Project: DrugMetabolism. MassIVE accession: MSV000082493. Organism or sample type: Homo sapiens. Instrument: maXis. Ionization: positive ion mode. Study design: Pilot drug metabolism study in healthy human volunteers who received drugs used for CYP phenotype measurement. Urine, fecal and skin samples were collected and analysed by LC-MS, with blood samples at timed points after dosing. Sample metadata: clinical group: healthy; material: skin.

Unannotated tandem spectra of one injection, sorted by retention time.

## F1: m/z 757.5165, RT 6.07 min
strong (>30%): 757.515
weak (<5%): 101.093 115.071 117.088 175.131 186.121 244.166 273.187 337.107 445.244 754.529 755.039 755.542 755.600

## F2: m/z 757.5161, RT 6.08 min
strong (>30%): 757.518
medium (5-30%): 337.109 755.583
weak (<5%): 117.084 133.082 175.127 244.166 273.193 302.217 447.295 563.382 754.496 754.571 756.002

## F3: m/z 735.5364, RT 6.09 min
strong (>30%): 99.076 108.083 115.070 117.087 137.104 166.125 175.130 204.153 233.175 262.196 291.216 305.872 438.286
medium (5-30%): 247.830

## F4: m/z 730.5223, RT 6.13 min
strong (>30%): 108.082 115.072 117.087 137.104 157.119 166.125 175.132 186.122 215.145 233.173 621.418 679.452 727.566
medium (5-30%): 258.162

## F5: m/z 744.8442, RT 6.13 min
strong (>30%): 742.489 742.995 744.840
medium (5-30%): 117.084 175.131 186.123 215.146 244.166 273.190 621.425 679.451 737.505 741.553 742.569

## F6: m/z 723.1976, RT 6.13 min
strong (>30%): 108.082 117.087 137.103 166.126 175.130 233.175
medium (5-30%): 87.040 99.076 101.091 115.070 157.119 195.146 291.221 721.501

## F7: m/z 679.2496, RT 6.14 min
strong (>30%): 337.104 365.136 366.139
medium (5-30%): 338.108 367.143 677.495
weak (<5%): 175.129 186.137 215.140 267.177 389.264 525.332 676.500 677.128

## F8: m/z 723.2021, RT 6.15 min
strong (>30%): 108.081 115.071 117.088 175.130 233.174
medium (5-30%): 99.076 101.092 137.103 159.134 166.126 195.146 291.216 719.501 721.518

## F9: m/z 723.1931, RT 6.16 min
strong (>30%): 99.076 115.073 117.087 137.104 175.131 233.174
medium (5-30%): 87.038 101.091 108.082 157.122 166.127 204.152 349.271 721.500

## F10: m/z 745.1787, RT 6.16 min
strong (>30%): 745.176
medium (5-30%): 101.054 115.074 117.086 175.131 233.174 244.166 337.108 467.811 741.582 742.487 742.582 742.996 743.513

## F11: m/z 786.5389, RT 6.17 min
strong (>30%): 786.541
medium (5-30%): 175.132 337.108 365.135 366.140 782.559 783.540 783.596 783.872 784.203 784.536 784.604
weak (<5%): 117.087 485.349

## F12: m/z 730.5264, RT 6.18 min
strong (>30%): 99.074 108.082 117.087 137.105 166.125 175.129 186.122 215.145 233.172
medium (5-30%): 87.039 115.073 195.146 244.167 679.459

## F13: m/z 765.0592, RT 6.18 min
strong (>30%): 99.077 108.081 115.072 117.088 137.103 157.122 166.127 175.130 204.152 262.191 291.222
medium (5-30%): 87.038 101.094 233.174

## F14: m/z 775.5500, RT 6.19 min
strong (>30%): 81.028 115.071 117.088 157.119 186.122 215.143 244.167 273.187 302.206 337.102 447.290 505.335 679.461 737.498

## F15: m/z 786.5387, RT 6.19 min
strong (>30%): 786.540
medium (5-30%): 365.138 783.541 783.883 784.210 784.554
weak (<5%): 115.072 175.131 337.103 366.140 588.531 750.581 783.594 784.053

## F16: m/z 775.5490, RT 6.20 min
strong (>30%): 117.086 157.106 175.130 186.122 215.143 244.166 273.186 389.249 447.293 563.378
medium (5-30%): 99.076 177.120 337.103 505.332

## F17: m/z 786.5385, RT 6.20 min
strong (>30%): 786.540
medium (5-30%): 365.138 783.552 783.589 783.872 784.203 784.580
weak (<5%): 117.090 215.142 366.140 447.325 588.538 784.062 784.257

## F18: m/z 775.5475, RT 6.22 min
strong (>30%): 117.087 175.132 186.123 214.137 215.143 244.165 273.188 302.209 331.225 389.254 447.293 505.329 563.379 621.419

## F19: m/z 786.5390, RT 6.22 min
strong (>30%): 786.540
medium (5-30%): 365.135 783.543 783.875 784.205 784.551
weak (<5%): 87.037 175.131 186.125 244.168 366.139 783.608 784.056 785.024

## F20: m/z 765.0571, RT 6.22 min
strong (>30%): 108.081 115.072 117.088 137.104 175.129 204.151 233.173 262.195 291.217
medium (5-30%): 99.076 101.092 166.125 176.137 425.315

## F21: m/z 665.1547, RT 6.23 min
strong (>30%): 108.080 115.073 117.086 175.130 233.172 663.468 663.526
medium (5-30%): 87.040 99.077 158.115 166.125 215.161 291.217 662.470

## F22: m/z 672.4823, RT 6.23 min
strong (>30%): 108.083 115.072 117.086 137.103 157.120 166.125 175.132 195.800 215.150 233.173 273.190
medium (5-30%): 87.038 204.152 669.519

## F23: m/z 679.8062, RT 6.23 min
strong (>30%): 337.105 365.136
medium (5-30%): 267.175 338.108 366.140 409.272 677.480
weak (<5%): 339.114 367.137 389.256 438.793 447.291 467.810 496.324

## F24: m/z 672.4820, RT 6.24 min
strong (>30%): 108.081 117.086 137.104 157.122 166.124 175.130 215.146 233.172 389.251 427.301
medium (5-30%): 81.026 99.076 195.146 447.305

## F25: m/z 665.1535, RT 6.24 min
strong (>30%): 108.081 117.087 137.106 175.129 233.175 663.459 663.516
medium (5-30%): 87.040 115.072 166.126 367.265 425.306 551.330 661.478

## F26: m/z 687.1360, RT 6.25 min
strong (>30%): 687.135
medium (5-30%): 108.080 117.084 157.113 233.176 684.548 685.438 685.526
weak (<5%): 174.061 405.271 446.262 505.335 603.466 684.629

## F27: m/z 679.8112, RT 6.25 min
strong (>30%): 337.105 365.135 366.141
medium (5-30%): 338.112 380.250
weak (<5%): 117.087 157.123 175.130 247.828 367.140 447.291 467.813 496.327 525.850

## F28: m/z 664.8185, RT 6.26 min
strong (>30%): 108.082 115.072 117.088 137.104 157.122 175.131 233.178
medium (5-30%): 99.076 166.122 204.154 291.216 367.273 607.391 661.463

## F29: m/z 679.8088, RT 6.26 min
strong (>30%): 337.106 365.136
medium (5-30%): 267.175 338.105 366.138 409.769 438.291
weak (<5%): 81.026 117.091 215.143 244.164 367.141 438.795 447.288

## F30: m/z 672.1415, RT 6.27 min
strong (>30%): 81.026 108.081 117.086 137.103 157.120 166.126 175.132 186.123 195.805 196.137 215.149 273.190 291.213 425.377
